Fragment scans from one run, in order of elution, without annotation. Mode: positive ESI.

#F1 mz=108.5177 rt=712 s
-----
"98.0126","100"
"88.0062","81"
"106.0172","63"
"97.0108","39"
"100.0210","26"
"99.9934","25"
"94.9434","15"
-----

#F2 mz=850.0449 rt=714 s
-----
"184.0734","100"
"808.0035","95"
"808.9973","19"
"245.9375","18"
"850.0548","14"
"319.9350","14"
"124.9975","14"
"577.5099","13"
"675.9792","13"
"228.9085","11"
-----

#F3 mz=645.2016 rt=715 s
-----
"645.1989","100"
"161.0988","17"
"162.0983","15"
"193.0491","9"
"264.2668","9"
"324.9966","8"
"485.1176","7"
"249.9907","7"
"643.1764","7"
"487.1008","6"
-----

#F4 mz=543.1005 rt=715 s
-----
"543.1014","100"
"300.0616","11"
"301.0608","8"
"223.0644","6"
"281.0548","6"
"225.0672","5"
"253.9135","5"
"534.8298","4"
"299.0701","4"
"451.8491","4"
-----

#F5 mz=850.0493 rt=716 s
-----
"807.9962","100"
"184.0744","59"
"809.0051","19"
"675.9807","14"
"847.1561","11"
"850.0494","11"
"319.9312","11"
"504.3469","9"
"846.1370","9"
"223.0604","8"
-----

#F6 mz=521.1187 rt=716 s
-----
"223.0642","100"
"299.0617","97"
"225.0426","55"
"281.0512","33"
"207.0323","27"
"300.0636","26"
"224.0667","18"
"297.0803","18"
"149.0455","16"
"301.0585","16"
-----

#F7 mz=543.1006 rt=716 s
-----
"543.0989","100"
"225.0584","5"
"299.0668","5"
"223.0661","3"
"505.1013","3"
"224.0630","3"
"302.0666","3"
"300.0641","3"
"283.0346","2"
"402.9894","2"
-----

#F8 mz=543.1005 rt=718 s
-----
"543.1027","100"
"299.0562","8"
"104.1099","7"
"302.0577","6"
"225.0467","5"
"83.0523","5"
"340.1760","4"
"506.3706","4"
"541.3538","4"
"162.9546","4"
-----

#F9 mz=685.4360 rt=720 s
-----
"685.4357","100"
"293.1046","21"
"294.1085","19"
"367.1197","18"
"355.0771","13"
"431.0962","11"
"530.9755","11"
"373.0970","11"
"399.3665","10"
"415.0387","10"
-----

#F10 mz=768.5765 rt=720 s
-----
"184.0742","100"
"627.5372","12"
"628.5427","10"
"125.0002","8"
"185.0767","7"
"765.2433","3"
"186.0808","3"
"766.5863","3"
"166.9953","2"
"219.0877","2"
-----

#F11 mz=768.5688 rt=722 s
-----
"184.0734","100"
"124.9987","13"
"627.5242","8"
"628.5350","8"
"766.5814","6"
"185.0764","6"
"186.0745","4"
"86.0993","3"
"330.2868","2"
"87.0604","2"
-----

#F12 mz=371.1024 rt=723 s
-----
"285.0090","100"
"355.0631","96"
"356.0723","45"
"369.1851","39"
"287.0056","29"
"268.9839","27"
"348.2078","25"
"303.0218","24"
"288.0150","23"
"179.1038","23"
-----

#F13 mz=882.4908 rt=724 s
-----
"882.4969","100"
"305.9839","78"
"627.5242","41"
"284.0059","39"
"184.0726","36"
"104.1087","29"
"267.9991","25"
"781.5784","22"
"578.5251","21"
"355.0659","21"
-----

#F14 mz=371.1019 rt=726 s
-----
"355.0717","100"
"369.1923","24"
"285.0100","23"
"283.0311","13"
"369.3533","12"
"356.0915","11"
"371.1002","11"
"357.0675","10"
"250.9624","10"
"91.0638","10"
-----

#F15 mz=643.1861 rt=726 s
-----
"643.1874","100"
"485.1033","11"
"345.0565","9"
"489.0685","8"
"223.0626","7"
"167.0532","6"
"161.1040","6"
"640.0590","6"
"350.6837","5"
"473.1143","5"
-----

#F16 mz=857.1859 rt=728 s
-----
"857.1859","100"
"184.0735","16"
"299.0642","11"
"372.0981","9"
"355.0707","8"
"281.0472","8"
"285.0030","8"
"283.9993","7"
"854.1942","7"
"854.4726","7"
-----

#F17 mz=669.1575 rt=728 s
-----
"355.0694","100"
"371.1021","47"
"285.0091","41"
"356.0741","36"
"299.0598","33"
"223.0651","26"
"266.9970","23"
"225.0456","21"
"281.0475","21"
"357.0690","17"
-----

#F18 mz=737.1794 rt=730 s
-----
"184.0733","100"
"737.1763","51"
"734.5712","19"
"735.5755","10"
"733.5532","7"
"185.0771","6"
"286.0078","5"
"357.0645","4"
"266.9988","4"
"355.0617","3"
-----

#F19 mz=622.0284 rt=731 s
-----
"622.0285","100"
"540.0064","17"
"478.0028","11"
"225.0422","7"
"274.9319","6"
"413.9787","6"
"167.0583","6"
"227.9221","6"
"285.0121","6"
"129.0705","6"
-----

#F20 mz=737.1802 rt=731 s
-----
"184.0744","100"
"737.1794","31"
"734.5663","19"
"735.5740","15"
"185.0777","8"
"356.0734","7"
"733.5637","5"
"357.0700","5"
"186.0820","4"
"86.0966","4"
-----

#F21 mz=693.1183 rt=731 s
-----
"693.1142","100"
"691.2139","10"
"406.3674","9"
"418.9934","8"
"153.0712","8"
"691.5128","7"
"238.1080","7"
"355.0661","7"
"359.0346","7"
"257.1430","6"
-----

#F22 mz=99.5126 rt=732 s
-----
"97.0099","100"
"88.0048","51"
"89.0029","20"
"98.0085","15"
"78.9992","12"
"83.9961","6"
"88.9793","3"
-----

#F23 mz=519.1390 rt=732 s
-----
"299.0617","100"
"281.0514","33"
"149.0457","29"
"300.0645","26"
"167.0547","23"
"503.1067","21"
"415.0384","20"
"223.0645","18"
"344.9787","16"
"326.9652","14"
-----

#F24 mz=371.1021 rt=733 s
-----
"355.0724","100"
"285.0109","53"
"267.0014","25"
"225.0451","20"
"268.9767","20"
"261.0247","18"
"356.0708","18"
"91.0580","15"
"260.0262","14"
"299.0612","13"
-----

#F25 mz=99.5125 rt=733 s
-----
"97.0096","100"
"88.0051","58"
"98.0074","42"
"89.0029","22"
"78.9978","8"
"83.9970","6"
"97.0414","5"
"80.9387","4"
"92.9982","3"
-----

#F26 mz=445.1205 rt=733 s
-----
"359.0302","100"
"429.0887","52"
"360.0328","31"
"225.0435","27"
"167.0555","24"
"430.0924","22"
"361.0287","21"
"149.0453","19"
"207.0334","19"
"341.0210","14"
-----

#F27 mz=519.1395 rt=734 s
-----
"299.0626","100"
"300.0639","28"
"149.0456","27"
"281.0519","25"
"415.0369","25"
"167.0556","24"
"301.0602","17"
"344.9778","13"
"283.0328","13"
"326.9630","12"
-----

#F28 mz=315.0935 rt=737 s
-----
"225.0430","100"
"223.0640","99"
"207.0326","48"
"299.0613","35"
"224.0650","19"
"209.0128","14"
"226.0446","12"
"300.0638","12"
"281.0512","11"
"208.0336","10"
-----

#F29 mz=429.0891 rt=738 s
-----
"429.0885","100"
"357.1968","63"
"359.0285","60"
"167.0587","40"
"189.0089","36"
"168.0603","29"
"339.1761","27"
"338.1669","26"
"427.2312","25"
"163.0183","24"
-----

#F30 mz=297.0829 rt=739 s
-----
"281.0503","100"
"283.0334","81"
"267.0018","50"
"191.0005","37"
"284.0289","37"
"248.9874","34"
"265.0228","20"
"229.0001","19"
"282.0512","17"
"266.0226","16"
-----

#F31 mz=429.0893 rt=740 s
-----
"359.0298","100"
"360.0345","98"
"339.1787","92"
"429.0934","90"
"357.1929","81"
"184.0735","64"
"419.2522","60"
"191.0020","56"
"340.1911","51"
"132.9944","45"
-----

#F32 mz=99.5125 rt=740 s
-----
"97.0102","100"
"88.0045","70"
"98.0067","37"
"89.0022","22"
"78.9986","18"
"83.9973","6"
"93.0033","5"
"79.9961","3"
"97.9570","3"
-----

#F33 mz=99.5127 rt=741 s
-----
"97.0096","100"
"88.0044","49"
"89.0024","15"
"78.9997","14"
"93.0016","12"
"98.0059","11"
"79.9974","8"
"83.9954","5"
"96.0092","4"
"85.9332","3"
-----

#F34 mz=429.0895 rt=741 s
-----
"429.0926","100"
"360.0284","70"
"184.0729","60"
"359.0374","56"
"124.9996","46"
"174.9905","41"
"190.9995","40"
"199.0000","38"
"86.0954","36"
"339.1717","34"
-----

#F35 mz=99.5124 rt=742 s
-----
"97.0077","100"
"88.0047","85"
"78.9987","51"
"89.0034","40"
"98.0025","22"
"83.9972","18"
"79.9950","11"
"93.0012","9"
"84.9459","5"
"97.0773","4"
-----

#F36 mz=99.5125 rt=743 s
-----
"97.0100","100"
"98.0081","55"
"88.0060","27"
"89.0018","21"
"78.9994","17"
"79.9974","3"
"76.9298","3"
-----

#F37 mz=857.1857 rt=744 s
-----
"857.1877","100"
"223.0644","16"
"225.0441","12"
"355.0692","11"
"441.2947","8"
"285.0081","8"
"299.0630","7"
"283.9975","7"
"184.0731","6"
"431.0936","5"
-----

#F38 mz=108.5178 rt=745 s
-----
"106.0144","100"
"98.0067","70"
"88.0059","61"
"107.0113","47"
"97.0074","36"
"89.9068","30"
"79.9386","29"
"80.0581","25"
-----

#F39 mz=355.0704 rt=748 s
-----
"355.0694","100"
"266.9961","73"
"285.0079","34"
"116.9717","21"
"212.2172","21"
"206.9973","19"
"344.9992","17"
"195.0816","16"
"123.0405","15"
"109.1051","14"
-----

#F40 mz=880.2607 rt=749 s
-----
"305.9796","100"
"184.0723","52"
"371.1003","29"
"355.0710","29"
"356.0735","23"
"299.0602","22"
"285.0096","17"
"445.1145","16"
"306.9819","16"
"373.0895","15"
-----

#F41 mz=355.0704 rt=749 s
-----
"355.0730","100"
"285.0112","80"
"353.1970","23"
"115.9666","22"
"286.0099","18"
"263.1512","18"
"268.9794","15"
"97.0643","15"
"192.0971","14"
"297.0831","14"
-----

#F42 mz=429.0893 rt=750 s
-----
"359.0314","100"
"429.0896","97"
"337.1696","35"
"167.0533","34"
"149.0445","32"
"361.0266","31"
"86.0984","27"
"341.0257","26"
"360.0284","23"
"357.1985","17"
-----

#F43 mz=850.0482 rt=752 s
-----
"807.9984","100"
"184.0739","63"
"808.9935","37"
"299.0624","35"
"355.0705","30"
"285.0086","19"
"356.0680","19"
"372.1040","16"
"185.0751","14"
"299.9264","14"
-----

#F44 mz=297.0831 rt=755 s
-----
"281.0522","100"
"282.0569","48"
"248.9843","42"
"283.0319","37"
"265.0159","36"
"266.9984","32"
"285.0183","29"
"143.1130","27"
"282.7052","26"
"249.9860","24"
-----

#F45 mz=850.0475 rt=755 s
-----
"184.0729","100"
"807.9988","93"
"809.0004","26"
"850.0491","23"
"355.0754","15"
"299.9327","12"
"299.0619","12"
"149.0459","11"
"293.9771","11"
"185.0807","11"
-----

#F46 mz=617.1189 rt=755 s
-----
"617.1191","100"
"225.0458","9"
"301.0609","8"
"223.0665","7"
"373.0978","6"
"299.0596","6"
"299.0825","6"
"358.0820","5"
"540.0076","5"
"355.0704","5"
-----

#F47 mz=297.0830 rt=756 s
-----
"281.0529","100"
"267.0003","66"
"283.0376","42"
"248.9912","40"
"256.2664","27"
"265.0227","24"
"168.0622","24"
"195.0958","23"
"209.0085","22"
"215.9001","21"
-----

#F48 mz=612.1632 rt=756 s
-----
"299.0638","100"
"609.3646","81"
"225.0437","57"
"355.0715","53"
"297.0824","50"
"281.0533","39"
"223.0643","32"
"610.3651","29"
"371.1045","27"
"300.0634","26"
-----

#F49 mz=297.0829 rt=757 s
-----
"283.0296","100"
"281.0506","83"
"225.0406","75"
"267.0011","73"
"191.0037","42"
"265.0176","37"
"209.0128","37"
"266.0217","30"
"282.0505","26"
"248.9845","23"
-----

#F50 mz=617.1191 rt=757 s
-----
"617.1182","100"
"357.0666","7"
"301.0572","6"
"225.0424","6"
"299.0599","5"
"355.0784","5"
"223.0625","4"
"300.0665","3"
"298.0864","3"
"283.0540","2"
-----

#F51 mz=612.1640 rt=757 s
-----
"299.0629","100"
"355.0712","73"
"225.0425","60"
"297.0833","56"
"609.3625","53"
"223.0645","48"
"371.1022","34"
"281.0502","31"
"356.0727","23"
"610.3646","20"
-----

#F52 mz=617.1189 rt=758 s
-----
"617.1190","100"
"225.0443","7"
"357.0681","7"
"301.0601","7"
"299.0769","6"
"227.0437","5"
"223.0647","5"
"207.0332","4"
"226.0427","4"
"356.0704","4"
-----

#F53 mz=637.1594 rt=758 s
-----
"355.0710","100"
"637.1618","90"
"299.0616","36"
"356.0699","32"
"285.0110","31"
"239.0933","30"
"221.0863","29"
"149.0430","25"
"281.0490","22"
"418.9939","22"
-----

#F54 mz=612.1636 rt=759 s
-----
"299.0620","100"
"355.0708","81"
"223.0646","79"
"225.0429","78"
"297.0823","55"
"207.0336","42"
"281.0516","38"
"609.3574","36"
"371.1021","27"
"356.0727","27"
-----

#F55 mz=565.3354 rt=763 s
-----
"565.3370","100"
"271.1535","5"
"563.5645","5"
"282.2776","4"
"283.2818","4"
"310.3146","4"
"168.0597","4"
"304.7982","4"
"327.9295","4"
"359.0277","4"
-----

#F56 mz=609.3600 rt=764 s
-----
"609.3600","100"
"355.0742","31"
"371.0989","18"
"285.0112","14"
"123.0435","13"
"299.0653","10"
"359.0490","10"
"266.9984","10"
"209.0773","8"
"265.0121","7"
-----

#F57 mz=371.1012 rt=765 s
-----
"355.0700","100"
"285.0086","67"
"357.0757","36"
"268.9751","30"
"356.0632","29"
"266.9942","27"
"286.0140","20"
"299.0590","17"
"369.3491","17"
"250.9674","15"
-----

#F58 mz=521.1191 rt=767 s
-----
"299.0619","100"
"225.0436","81"
"223.0629","66"
"207.0309","28"
"300.0660","25"
"281.0505","25"
"224.0652","17"
"226.0463","17"
"167.0548","16"
"301.0597","15"
-----

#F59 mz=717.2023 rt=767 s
-----
"717.2032","100"
"184.0734","11"
"715.2330","6"
"149.0466","5"
"300.0548","4"
"715.1719","4"
"285.0096","4"
"345.9821","3"
"161.0958","3"
"355.0729","3"
-----

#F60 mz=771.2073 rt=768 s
-----
"184.0733","100"
"299.0623","40"
"769.1402","31"
"768.1328","25"
"149.0450","15"
"503.1087","15"
"251.0974","13"
"225.0426","13"
"281.0505","12"
"285.0114","10"
-----

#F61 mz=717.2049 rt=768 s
-----
"717.2067","100"
"184.0737","9"
"227.0398","3"
"161.0960","3"
"502.6862","2"
"418.9830","2"
"337.2743","2"
"545.1081","2"
"418.0274","2"
"715.6702","2"
-----

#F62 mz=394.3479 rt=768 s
-----
"394.3471","100"
"184.0753","19"
"264.2657","15"
"134.0954","11"
"322.2523","6"
"303.3257","5"
"323.2608","5"
"251.0140","4"
"273.7274","4"
"236.2369","4"
-----

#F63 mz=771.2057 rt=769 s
-----
"184.0734","100"
"251.0948","34"
"299.0630","31"
"768.1333","25"
"503.1078","19"
"769.1314","16"
"355.0697","15"
"281.0518","14"
"149.0439","14"
"225.0442","13"
-----

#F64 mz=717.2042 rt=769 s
-----
"717.2027","100"
"184.0704","4"
"188.8466","4"
"225.0435","4"
"715.2468","3"
"698.0772","3"
"267.9980","3"
"313.2791","3"
"715.2925","3"
"150.0440","3"
-----

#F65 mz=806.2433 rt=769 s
-----
"184.0735","100"
"355.0709","8"
"371.1039","8"
"185.0771","6"
"124.9990","5"
"299.0630","4"
"372.1071","3"
"359.0302","3"
"285.0085","3"
"429.0904","3"
-----

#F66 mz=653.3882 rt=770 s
-----
"653.3885","100"
"167.0519","8"
"299.0634","7"
"225.0423","5"
"563.0555","4"
"235.1288","4"
"415.0295","4"
"133.0115","4"
"83.0509","4"
"211.0436","3"
-----

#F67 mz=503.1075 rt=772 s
-----
"299.0622","100"
"149.0454","52"
"281.0511","37"
"503.1119","36"
"300.0637","33"
"359.0280","28"
"415.0368","23"
"147.0656","20"
"301.0569","19"
"167.0557","19"
-----

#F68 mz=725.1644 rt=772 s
-----
"299.0623","100"
"503.1061","34"
"300.0641","33"
"281.0525","24"
"149.0448","24"
"359.0310","23"
"429.0896","21"
"504.1101","21"
"505.1078","16"
"355.0712","14"
-----

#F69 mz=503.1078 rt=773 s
-----
"299.0634","100"
"300.0661","37"
"281.0475","35"
"149.0465","32"
"503.1073","19"
"265.0170","18"
"501.3398","18"
"344.9751","17"
"147.0661","16"
"266.9984","16"
-----

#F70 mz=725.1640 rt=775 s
-----
"299.0619","100"
"503.1090","36"
"300.0644","28"
"281.0519","26"
"149.0446","26"
"429.0883","24"
"167.0557","22"
"359.0296","20"
"239.0954","18"
"504.1083","18"
-----

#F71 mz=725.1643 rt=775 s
-----
"299.0630","100"
"281.0515","33"
"503.1072","29"
"359.0280","27"
"429.0926","26"
"300.0643","24"
"147.0667","20"
"504.1093","20"
"149.0453","20"
"167.0573","19"
-----

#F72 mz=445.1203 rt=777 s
-----
"359.0294","100"
"429.0901","45"
"225.0435","39"
"360.0301","26"
"430.0919","26"
"167.0568","19"
"361.0297","17"
"223.0653","17"
"149.0443","15"
"341.0181","13"
-----

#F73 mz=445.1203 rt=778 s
-----
"359.0282","100"
"429.0888","67"
"225.0432","63"
"223.0637","46"
"149.0452","35"
"360.0294","33"
"167.0555","23"
"341.0196","22"
"207.0323","21"
"430.0889","21"
-----

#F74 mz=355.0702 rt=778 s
-----
"355.0724","100"
"197.0965","19"
"268.9972","14"
"285.0159","12"
"115.9631","10"
"266.9995","9"
"286.0210","9"
"152.0232","9"
"133.9755","8"
"93.0563","8"
-----

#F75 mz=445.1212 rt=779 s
-----
"359.0294","100"
"429.0899","86"
"225.0433","73"
"223.0631","53"
"149.0451","34"
"167.0547","32"
"360.0291","31"
"430.0897","26"
"147.0650","20"
"207.0309","20"
-----

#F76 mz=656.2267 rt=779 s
-----
"355.0697","100"
"653.3901","74"
"371.1034","42"
"654.3914","36"
"299.0635","34"
"356.0742","31"
"285.0093","28"
"223.0633","21"
"445.1196","19"
"281.0510","17"
-----

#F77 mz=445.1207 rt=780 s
-----
"359.0306","100"
"429.0880","78"
"225.0436","52"
"223.0665","45"
"360.0312","29"
"149.0459","24"
"207.0339","22"
"341.0193","19"
"430.0865","18"
"324.9856","16"
-----

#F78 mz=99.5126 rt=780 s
-----
"88.0049","100"
"97.0097","98"
"89.0016","26"
"78.9984","15"
"98.0075","8"
"88.0837","7"
"97.0911","7"
"80.0007","7"
"93.0034","5"
"84.9956","5"
-----

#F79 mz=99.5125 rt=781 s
-----
"97.0092","100"
"88.0047","68"
"98.0088","16"
"78.9987","13"
"89.0031","11"
"87.9814","8"
"83.9973","5"
-----

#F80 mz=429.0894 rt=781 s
-----
"429.0867","100"
"359.0280","95"
"167.0541","50"
"341.0223","40"
"360.0333","40"
"165.0871","38"
"149.0455","34"
"223.0646","33"
"191.1068","31"
"125.1386","30"
-----

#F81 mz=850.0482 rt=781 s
-----
"808.0023","100"
"184.0742","33"
"809.0096","20"
"850.0609","16"
"675.9837","11"
"175.9869","7"
"251.0928","7"
"846.1512","7"
"246.9204","6"
"355.0742","6"
-----

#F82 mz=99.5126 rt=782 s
-----
"97.0103","100"
"88.0042","94"
"89.0023","23"
"98.0043","17"
"79.0011","14"
"83.9969","8"
"86.9399","7"
"76.9331","7"
"79.9976","7"
-----

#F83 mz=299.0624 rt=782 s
-----
"299.0631","100"
"267.0119","22"
"281.0493","19"
"225.0409","12"
"268.9962","12"
"129.0995","12"
"283.0309","11"
"240.1081","10"
"269.9773","10"
"297.2925","10"
-----

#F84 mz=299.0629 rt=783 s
-----
"299.0606","100"
"281.0500","44"
"266.9968","40"
"265.0218","23"
"248.9896","21"
"222.9348","17"
"268.9860","17"
"153.0006","15"
"239.2073","15"
"283.0463","14"
-----

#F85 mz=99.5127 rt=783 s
-----
"97.0100","100"
"88.0054","30"
"98.0091","25"
"83.9962","13"
"89.0029","9"
"78.9978","8"
"96.9561","7"
"79.9976","6"
"90.8692","4"
"87.9627","3"
-----

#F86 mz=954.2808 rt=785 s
-----
"184.0738","100"
"445.1213","53"
"371.1016","51"
"355.0673","50"
"299.0595","38"
"223.0656","33"
"285.0081","32"
"356.0708","29"
"286.0145","25"
"373.0990","25"
-----

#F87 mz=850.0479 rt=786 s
-----
"808.0043","100"
"184.0742","55"
"809.0054","27"
"850.0508","15"
"246.9206","10"
"355.0658","8"
"675.9814","7"
"847.2341","7"
"236.9588","7"
"149.0972","7"
-----

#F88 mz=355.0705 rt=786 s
-----
"355.0749","100"
"267.0007","21"
"268.9703","19"
"159.1178","14"
"251.9675","14"
"129.0553","12"
"151.0765","12"
"286.0122","12"
"338.3444","11"
"171.0564","11"
-----

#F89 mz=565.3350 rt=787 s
-----
"565.3359","100"
"310.3134","20"
"311.3172","10"
"281.2987","6"
"309.3285","5"
"282.2887","5"
"153.0611","4"
"205.0016","4"
"299.2930","4"
"149.0432","4"
-----

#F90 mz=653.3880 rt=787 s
-----
"653.3906","100"
"355.0727","13"
"299.0606","11"
"326.9660","8"
"283.0273","7"
"344.9795","7"
"149.0438","7"
"415.0298","7"
"239.0913","7"
"460.9564","6"
-----

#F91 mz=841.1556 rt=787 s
-----
"841.1566","100"
"184.0753","59"
"359.0318","18"
"267.0007","16"
"837.6232","14"
"429.0868","11"
"223.0658","9"
"839.1852","9"
"299.0662","9"
"146.9830","8"
-----

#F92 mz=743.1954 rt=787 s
-----
"299.0637","100"
"741.4405","56"
"184.0722","49"
"355.0704","37"
"225.0429","28"
"359.0295","25"
"371.1000","25"
"300.0624","24"
"167.0557","22"
"503.1117","21"
-----

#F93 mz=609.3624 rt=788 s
-----
"609.3604","100"
"355.0657","5"
"199.0590","5"
"375.1598","3"
"130.0767","3"
"417.0345","2"
"503.0965","2"
"540.7844","2"
"306.2815","2"
"313.8863","2"
-----

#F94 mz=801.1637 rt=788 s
-----
"184.0736","100"
"355.0715","23"
"299.0615","18"
"285.0062","13"
"225.0422","10"
"124.9992","10"
"239.0935","10"
"149.0449","9"
"221.0856","9"
"429.0914","7"
-----

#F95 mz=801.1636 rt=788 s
-----
"184.0733","100"
"355.0692","21"
"299.0635","20"
"429.0909","10"
"225.0426","10"
"356.0696","10"
"125.0016","9"
"149.0434","8"
"167.0594","8"
"207.0337","7"
-----

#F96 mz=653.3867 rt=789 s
-----
"653.3878","100"
"239.0941","14"
"149.0455","9"
"415.0298","8"
"301.0648","8"
"147.0650","7"
"355.0702","7"
"417.0417","7"
"549.0120","6"
"460.9514","6"
-----

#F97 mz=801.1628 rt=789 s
-----
"184.0742","100"
"355.0701","18"
"239.0962","16"
"359.0305","11"
"429.0916","11"
"299.0644","11"
"225.0446","9"
"149.0457","9"
"285.0090","9"
"167.0547","7"
-----

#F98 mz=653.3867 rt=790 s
-----
"653.3892","100"
"355.0741","14"
"299.0669","10"
"149.0452","10"
"221.0852","10"
"357.0704","8"
"239.0948","8"
"460.9558","7"
"549.0183","7"
"281.0527","7"
-----

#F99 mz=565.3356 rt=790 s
-----
"565.3355","100"
"282.2888","5"
"155.0304","4"
"310.3173","4"
"453.2091","4"
"281.3009","3"
"149.0420","3"
"562.3027","2"
"526.9696","2"
"551.0161","2"
-----

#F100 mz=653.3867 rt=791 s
-----
"653.3888","100"
"355.0690","27"
"239.0952","12"
"356.0705","10"
"299.0640","8"
"149.0456","7"
"460.9482","6"
"281.0478","6"
"475.0027","6"
"167.0591","6"
-----

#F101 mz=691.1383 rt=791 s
-----
"691.1400","100"
"355.0690","5"
"223.0641","5"
"225.0449","4"
"299.0755","4"
"300.0649","3"
"357.0712","3"
"207.0320","3"
"689.1802","3"
"285.0053","3"
-----

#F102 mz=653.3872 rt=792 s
-----
"653.3868","100"
"355.0700","14"
"299.0636","13"
"149.0437","11"
"285.0088","10"
"344.9825","9"
"221.0856","7"
"460.9559","6"
"239.0973","6"
"167.0587","6"
-----

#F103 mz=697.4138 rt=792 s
-----
"694.1367","100"
"697.4146","71"
"695.1382","40"
"371.1058","8"
"355.0680","6"
"266.9994","5"
"75.0268","5"
"415.0388","5"
"282.0759","4"
"239.0973","4"
-----

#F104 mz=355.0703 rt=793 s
-----
"355.0724","100"
"285.0072","35"
"287.0010","35"
"268.9766","29"
"91.0564","20"
"148.9035","20"
"126.1398","18"
"134.9728","16"
"190.8892","15"
"177.1163","15"
-----

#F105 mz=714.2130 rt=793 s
-----
"359.0268","100"
"712.1808","100"
"711.1746","94"
"429.0880","85"
"149.0433","66"
"147.0660","57"
"225.0422","53"
"239.0936","49"
"299.0584","40"
"360.0345","39"
-----

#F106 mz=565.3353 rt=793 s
-----
"565.3350","100"
"310.3115","12"
"460.9492","4"
"282.2769","4"
"104.9927","4"
"335.9967","4"
"217.0932","4"
"227.0882","4"
"401.0048","4"
"491.7652","4"
-----

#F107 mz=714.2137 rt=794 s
-----
"711.1791","100"
"712.1746","74"
"359.0289","64"
"239.0958","42"
"299.0627","30"
"355.0663","30"
"167.0579","29"
"429.0917","25"
"341.0176","24"
"225.0392","23"
-----

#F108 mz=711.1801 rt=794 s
-----
"711.1839","100"
"359.0294","52"
"355.0717","51"
"225.0440","43"
"239.0954","41"
"299.0595","37"
"149.0449","28"
"285.0134","28"
"708.1166","27"
"429.0917","27"
-----

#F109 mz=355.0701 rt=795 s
-----
"355.0693","100"
"285.0103","42"
"266.9983","22"
"268.9893","18"
"286.0116","18"
"91.0573","11"
"303.0204","9"
"286.9999","8"
"267.9998","6"
"251.9671","4"
-----

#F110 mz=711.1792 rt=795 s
-----
"711.1797","100"
"359.0271","59"
"239.0977","54"
"355.0719","52"
"429.0888","50"
"299.0631","36"
"225.0423","36"
"285.0106","32"
"149.0449","30"
"221.0881","28"
-----

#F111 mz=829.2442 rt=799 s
-----
"293.1041","100"
"367.1217","28"
"294.1029","25"
"184.0750","20"
"275.0914","19"
"371.1033","10"
"368.1223","8"
"257.0829","8"
"355.0719","7"
"146.9824","6"
-----

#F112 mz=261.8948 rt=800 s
-----
"210.8802","100"
"193.8744","88"
"192.0938","65"
"256.8892","61"
"261.8987","58"
"260.2267","55"
"181.0869","52"
"225.0106","52"
"148.9902","50"
"220.8747","50"
-----

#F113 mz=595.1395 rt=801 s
-----
"299.0637","100"
"355.0714","66"
"225.0454","48"
"297.0830","47"
"223.0652","40"
"281.0499","34"
"266.9980","27"
"300.0648","26"
"356.0720","25"
"207.0314","22"
-----

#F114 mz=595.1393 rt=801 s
-----
"299.0617","100"
"355.0716","88"
"297.0838","62"
"223.0657","34"
"356.0718","34"
"281.0502","29"
"225.0455","23"
"300.0638","20"
"357.0687","17"
"285.0125","16"
-----

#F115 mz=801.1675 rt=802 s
-----
"184.0742","100"
"355.0696","53"
"299.0627","41"
"239.0948","35"
"149.0455","20"
"429.0890","19"
"285.0129","19"
"563.0712","18"
"167.0576","15"
"281.0552","14"
-----

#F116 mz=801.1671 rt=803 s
-----
"184.0745","100"
"299.0616","49"
"355.0681","37"
"239.0981","36"
"285.0084","23"
"429.0941","22"
"356.0766","20"
"281.0529","18"
"359.0266","18"
"357.0738","18"
-----

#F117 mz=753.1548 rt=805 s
-----
"184.0732","100"
"753.1526","49"
"125.0004","7"
"361.2713","4"
"285.0099","3"
"225.0447","2"
"86.0956","2"
"281.0558","2"
"355.0658","2"
"300.0634","2"
-----

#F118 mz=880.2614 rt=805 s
-----
"371.1004","100"
"355.0706","80"
"285.0104","52"
"299.0630","51"
"372.1040","39"
"445.1197","39"
"267.0015","35"
"223.0644","32"
"429.0861","31"
"300.0638","30"
-----

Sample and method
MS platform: maXis 4G
Run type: blank
Project: Nobel twin study blood plasma
